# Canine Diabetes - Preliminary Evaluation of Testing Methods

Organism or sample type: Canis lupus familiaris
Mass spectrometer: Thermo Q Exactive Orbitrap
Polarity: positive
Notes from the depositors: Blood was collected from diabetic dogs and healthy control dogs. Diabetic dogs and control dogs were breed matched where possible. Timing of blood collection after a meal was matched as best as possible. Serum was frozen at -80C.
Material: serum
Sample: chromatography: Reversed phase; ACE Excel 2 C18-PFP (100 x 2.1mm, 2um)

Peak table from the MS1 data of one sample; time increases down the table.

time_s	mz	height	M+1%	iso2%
928	335.151	2.8e5	-	-
929	279.158	1.8e5	-	-
929	407.278	1.5e5	32	-
929	149.023	1.4e5	-	-
929	429.261	1.2e5	-	-
930	110.989	3.0e5	-	-
930	111.986	1.2e5	-	-
930	92.006	1.1e5	-	-
930	442.407	8.6e4	-	-
931	81.045	4.2e5	-	-
931	89.507	3.8e5	-	-
931	87.092	1.8e5	-	-
931	86.079	1.0e5	-	-
932	89.008	4.8e5	-	-
932	91.008	3.2e5	-	-
932	121.015	8.2e4	-	-
932	165.983	8.1e4	-	-
932	92.503	2.6e5	-	-
934	256.299	1.0e5	-	-
935	89.507	3.6e5	-	-
935	207.017	1.0e5	-	-
935	111.054	1.4e5	-	-
935	311.294	1.1e5	-	-
937	91.008	3.2e5	-	-
937	408.249	8.9e4	-	-
938	112.050	1.2e5	-	-
939	402.357	1.1e5	30	-
940	554.175	9.2e5	53	30
940	371.100	3.2e5	29	24
940	519.138	1.8e5	-	-
940	559.130	1.6e5	44	33
940	331.190	1.2e5	-	-
940	520.139	1.0e5	-	-
940	223.063	1.0e5	-	-
940	114.518	7.8e4	-	-
943	142.097	1.2e5	-	-
943	89.507	3.7e5	-	-
943	101.034	1.3e5	-	-
943	389.268	1.2e5	-	-
943	235.205	1.1e5	-	-
943	130.035	7.7e4	-	-
944	91.008	3.2e5	-	-
944	92.503	2.7e5	-	-
944	70.991	2.0e5	-	-
944	689.558	8.7e4	44	-
944	286.906	8.5e4	-	-
945	91.005	1.5e5	-	-
946	110.990	3.0e5	-	-
946	270.278	1.9e5	-	-
947	367.188	1.6e5	-	-
948	405.263	2.9e5	-	-
948	81.520	1.7e5	-	-
948	149.023	1.0e5	-	-
949	127.112	4.9e5	-	-
949	422.289	4.3e5	27	-
949	427.244	3.1e5	19	-
949	87.055	1.8e5	-	-
949	121.051	1.2e5	-	-
949	109.101	1.0e5	-	-
949	161.082	8.2e4	-	-
949	111.054	2.3e5	-	-
949	92.006	1.1e5	-	-
950	103.086	4.3e5	-	-
950	87.092	1.8e5	-	-
950	371.357	1.4e5	-	-
952	400.341	4.6e5	31	-
952	89.008	4.5e5	-	-
952	114.518	1.0e5	-	-
954	256.915	1.8e5	-	-
955	70.991	1.8e5	-	-
955	126.066	1.0e5	-	-
956	352.177	2.4e5	14	35
956	92.006	1.3e5	-	-
958	305.247	6.7e5	21	-
958	361.166	4.3e5	21	34
958	111.987	1.3e5	-	-
959	110.990	3.4e5	-	-
961	89.008	3.8e5	-	-
961	90.504	3.6e5	-	-
961	89.507	3.4e5	-	-
961	284.910	2.1e5	-	-
961	332.279	1.0e5	-	-
962	315.252	6.3e5	20	-
962	113.518	4.2e5	-	-
962	118.028	2.6e5	-	-
962	434.262	1.8e5	-	-
962	81.520	1.5e5	-	-
962	337.234	1.5e5	-	-
962	101.509	1.4e5	-	-
963	92.503	2.9e5	-	-
963	269.226	2.6e5	21	-
963	174.090	8.4e4	-	-
964	113.071	8.1e5	-	-
964	426.357	5.2e5	34	-
964	91.008	3.6e5	-	-
964	255.645	2.8e5	30	-
964	235.131	1.2e5	-	-
964	331.283	1.2e5	-	-
964	144.113	8.5e4	-	-
964	256.642	8.2e4	-	-
965	89.008	4.2e5	-	-
965	389.268	1.6e5	-	-
965	429.260	7.9e4	-	-
965	506.360	7.6e4	-	-
966	111.054	1.7e5	-	-
966	114.518	7.7e4	-	-
966	119.025	1.3e5	-	-
968	127.112	5.4e5	-	-
968	422.289	1.6e5	-	-
968	427.244	1.2e5	-	-
969	100.011	1.4e5	-	-
970	89.008	3.8e5	-	-
970	91.008	3.5e5	-	-
970	89.507	3.1e5	-	-
970	70.991	2.0e5	-	-
970	94.045	8.8e4	-	-
973	90.977	1.8e5	-	-
973	161.082	8.1e4	-	-
973	804.550	5.0e5	53	-
973	281.247	3.5e5	21	-
973	110.991	3.3e5	-	-
973	830.565	3.1e5	57	-
973	828.549	1.2e5	46	-
973	263.236	1.1e5	-	-
973	858.598	1.1e5	-	-
973	341.159	9.2e4	-	-
974	792.590	1.0e5	51	-
974	93.503	9.4e4	-	-
975	114.518	8.0e4	-	-
976	111.091	3.0e5	-	-
976	99.092	8.9e4	-	-
976	282.278	5.3e5	18	-
976	115.050	1.0e5	-	-
976	107.060	7.6e4	-	-
977	100.014	1.6e5	-	-
977	223.169	9.5e4	-	-
977	467.316	8.0e4	-	-
979	445.334	1.2e5	-	-
979	162.907	7.4e4	-	-
980	89.507	3.0e5	-	-
980	423.250	2.0e5	21	32
980	435.232	9.3e5	19	-
980	452.239	2.2e5	-	-
980	286.228	1.9e5	-	-
981	110.988	3.1e5	-	-
983	91.008	3.6e5	-	-
983	89.507	3.2e5	-	-
984	92.006	1.1e5	-	-
984	111.142	7.4e4	-	-
985	100.510	8.7e5	-	-
985	140.082	3.6e5	5	-
985	111.051	3.5e5	-	-
985	123.079	2.1e5	-	-
985	81.520	1.4e5	-	-
985	160.983	1.4e5	-	-
985	167.093	7.5e4	-	-
986	99.055	6.6e5	-	-
986	81.045	5.0e5	-	-
986	128.118	4.6e5	-	-
986	433.763	4.0e5	-	-
986	122.071	3.8e5	6	-
986	126.102	3.6e5	-	-
986	87.055	2.2e5	-	-
986	128.082	2.2e5	-	-
986	112.087	1.8e5	-	-
986	153.113	1.5e5	-	-
986	115.086	1.4e5	-	-
986	96.055	9.9e4	-	-
986	138.066	9.5e4	-	-
986	156.076	8.5e4	-	-
986	84.055	8.5e4	-	-
986	179.093	7.5e4	-	-
986	96.068	7.4e4	-	-
987	108.068	1.7e5	-	-
987	111.987	1.3e5	-	-
987	174.090	9.4e4	-	-
987	131.082	9.2e4	-	-
987	130.097	8.2e4	-	-
988	434.762	2.3e5	50	-
989	89.008	3.8e5	-	-
990	114.518	1.1e5	-	-
990	81.520	1.5e5	-	-
990	112.049	1.4e5	-	-
993	807.571	5.2e5	-	-
993	81.045	3.3e5	-	-
993	89.008	3.6e5	-	-
993	361.166	7.5e4	-	-
994	70.991	1.8e5	-	-
995	81.520	1.2e5	-	-
995	506.361	9.1e4	-	-
997	806.567	9.4e5	-	-
997	91.008	3.3e5	-	-
997	149.023	2.5e5	-	-
997	413.265	1.5e5	34	-
997	111.055	1.0e5	-	-
997	81.045	2.4e5	-	-
997	285.645	2.0e5	49	-
998	434.264	2.1e5	-	-
999	110.990	3.6e5	-	-
1000	89.507	3.5e5	-	-
1000	431.748	7.8e4	-	-
1000	92.503	3.2e5	-	-
1000	371.101	7.8e4	-	-
1001	628.194	7.5e5	55	42
1001	92.006	1.1e5	-	-
1001	223.063	1.0e5	-	-
1001	633.147	8.7e4	-	-
1002	142.991	1.2e5	-	-
1003	91.008	3.5e5	-	-
1003	813.611	2.5e5	-	-
1003	70.991	1.8e5	-	-
1003	731.604	1.1e5	-	-
1004	358.367	4.1e5	24	-
1004	140.995	2.9e5	-	-
1004	839.634	1.1e5	-	-
1004	190.978	9.6e4	-	-
1004	110.989	3.2e5	-	-
1004	114.518	8.8e4	-	-
1004	131.492	8.6e4	-	-
1006	228.195	3.4e5	17	-
1006	141.983	2.7e5	-	-
1006	91.502	1.8e5	-	-
1006	226.179	1.7e5	-	-
1006	141.528	1.5e5	-	-
1006	112.050	1.5e5	-	-
1006	89.507	4.0e5	-	-
1006	81.520	1.7e5	-	-
1006	134.032	1.5e5	-	-
1006	176.953	7.4e4	-	-
1007	143.081	2.8e5	-	-
1007	187.983	1.5e5	-	-
1007	131.575	9.8e4	-	-
1007	83.081	7.6e4	-	-
1008	81.045	2.9e5	-	-
1008	138.541	9.6e4	-	-
1008	130.035	8.7e4	-	-
1009	110.989	3.5e5	-	-
1009	797.584	2.0e5	-	-
1009	215.983	1.7e5	-	-
1009	111.987	1.3e5	-	-
1009	131.495	1.2e5	-	-
1009	744.552	7.4e4	-	-
1010	181.014	2.9e5	-	-
1010	212.118	8.3e4	-	-
1010	102.074	4.6e5	-	-
1010	838.629	2.2e5	-	-
1010	721.576	1.0e5	-	-
1010	730.537	1.0e5	-	-
1010	87.055	8.9e4	-	-
1012	89.008	2.9e5	-	-
1012	102.066	1.8e5	-	-
1012	104.107	1.2e5	-	-
1012	325.937	1.1e5	-	-
1012	130.533	1.1e5	-	-
1012	83.080	1.0e5	-	-
1012	217.979	9.9e4	-	-
1012	74.096	8.2e4	-	-
1012	289.177	7.5e4	-	-
1012	595.492	7.4e4	-	-
1013	228.007	8.0e5	-	-
1013	787.602	4.7e5	-	-
1013	407.747	2.4e5	-	-
1013	145.985	2.2e5	-	-
1013	230.004	1.2e5	-	-
1013	92.006	1.0e5	-	-
1013	162.102	1.0e5	-	-
1013	798.591	8.2e4	-	-
1013	105.953	8.1e4	-	-
1013	442.407	7.6e4	27	-
1013	100.076	7.6e4	-	-
1014	103.955	1.8e5	-	-
1014	152.046	1.7e5	-	-
1014	145.954	1.1e5	-	-
1014	284.331	9.2e4	-	-
1014	93.503	8.3e4	-	-
1014	188.978	3.6e5	13	-
1014	143.958	2.7e5	-	-
1014	85.076	2.1e5	-	-
1014	227.016	1.5e5	-	-
1014	183.010	1.1e5	-	-
1014	230.139	1.1e5	-	-
1014	136.062	8.6e4	-	-
1014	735.514	8.4e4	40	-
1015	796.581	4.3e5	-	-
1015	795.611	2.2e5	-	-
1015	762.593	1.9e5	30	-
1015	94.065	1.7e5	-	-
1015	71.060	1.3e5	-	-
1015	133.076	1.2e5	-	-
1015	699.595	1.2e5	-	-
1015	119.089	9.3e4	-	-
1016	125.082	5.7e5	-	-
1016	139.098	1.0e5	-	-
1016	94.045	7.6e4	-	-
1017	89.008	3.0e5	-	-
1017	147.983	1.0e5	-	-
1017	408.249	1.3e5	80	-
1017	353.218	1.2e5	-	-
1017	244.190	1.0e5	-	-
1017	226.180	1.0e5	-	-
1017	229.010	8.6e4	-	-
1017	98.961	7.5e4	-	-
1018	756.553	4.2e5	44	-
1018	794.606	4.2e5	-	-
1018	123.091	3.5e5	-	-
1018	91.008	3.0e5	-	-
1018	140.068	2.8e5	-	-
1018	122.096	2.4e5	-	-
1018	837.618	2.1e5	-	-
1018	420.754	1.3e5	49	-
1018	137.107	1.2e5	-	-
1018	769.594	1.1e5	-	-
1018	814.625	9.1e4	-	-
1019	165.113	4.6e5	-	-
1019	781.553	2.8e5	-	-
1019	111.066	2.1e5	-	-
1019	248.170	2.0e5	-	-
1019	119.060	1.7e5	-	-
1019	790.623	1.6e5	-	-
1019	177.113	1.3e5	-	-
1019	111.055	1.3e5	-	-
1019	174.956	1.1e5	-	-
1019	131.492	1.0e5	-	-
1019	72.081	9.8e4	-	-
1019	206.140	9.8e4	-	-
1019	114.091	9.3e4	-	-
1019	147.091	8.9e4	-	-
1020	74.060	6.6e5	-	-
1020	175.098	2.3e5	-	-
1020	83.040	1.4e5	-	-
1020	112.087	1.2e5	-	-
1020	76.039	1.1e5	-	-
1020	94.040	8.6e4	-	-
1020	83.082	7.5e4	-	-
1021	148.087	9.4e5	-	-
1021	72.044	5.0e5	-	-
1021	152.082	4.8e5	-	-
1021	138.102	4.1e5	-	-
1021	154.097	3.4e5	-	-
1021	181.108	2.6e5	-	-
1021	97.052	2.4e5	-	-
1021	139.074	2.4e5	-	-
1021	135.066	2.2e5	-	-
1021	147.066	2.1e5	-	-
1021	119.081	1.9e5	-	-
1021	127.086	1.5e5	-	-
1021	150.102	1.3e5	-	-
1021	188.093	1.0e5	-	-
1021	146.071	9.8e4	-	-
1021	110.084	9.7e4	-	-
1021	233.126	8.8e4	-	-
1021	115.075	7.7e4	-	-
1021	75.055	7.6e4	-	-
1022	97.076	8.3e5	-	-
1022	123.055	8.3e5	-	-
1022	100.063	6.8e5	-	-
1022	108.056	5.1e5	-	-
1022	200.093	2.8e5	-	-
1022	159.066	2.7e5	-	-
1022	191.092	2.6e5	-	-
1022	150.066	2.1e5	-	-
1022	150.090	2.0e5	-	-
1022	141.066	1.9e5	-	-
1022	80.050	1.7e5	-	-
1022	129.065	1.4e5	-	-
1022	173.082	1.4e5	-	-
1022	86.060	1.0e5	-	-
1022	164.081	7.6e4	-	-
1023	110.047	7.7e5	-	-
1023	165.089	6.7e5	-	-
1023	206.116	6.1e5	10	-
1023	137.082	4.8e5	-	-
1023	109.063	4.1e5	-	-
1023	84.044	3.4e5	-	-
1023	136.050	3.2e5	-	-
1023	215.116	3.1e5	-	-
1023	194.116	2.7e5	-	-
1023	166.085	2.5e5	-	-
1023	109.040	2.2e5	-	-
1023	100.052	1.8e5	-	-
1023	161.094	1.3e5	-	-
1023	112.051	1.1e5	-	-
1023	85.052	9.5e4	-	-
1023	193.158	9.3e4	-	-
1023	164.106	8.5e4	-	-
1023	120.068	7.6e4	-	-
1023	229.132	5.1e5	14	-
1023	189.113	3.3e5	8	-
1023	115.050	2.0e5	-	-
1023	164.101	2.0e5	-	-
1023	122.047	1.4e5	-	-
1023	79.042	1.3e5	-	-
1023	199.085	1.1e5	-	-
1023	195.174	9.9e4	-	-
1023	85.076	7.7e4	-	-
1024	111.079	8.5e5	5	-
1024	111.055	7.9e5	-	-
1024	220.119	6.4e5	11	-
1024	188.105	4.6e5	-	-
1024	137.094	2.4e5	-	-
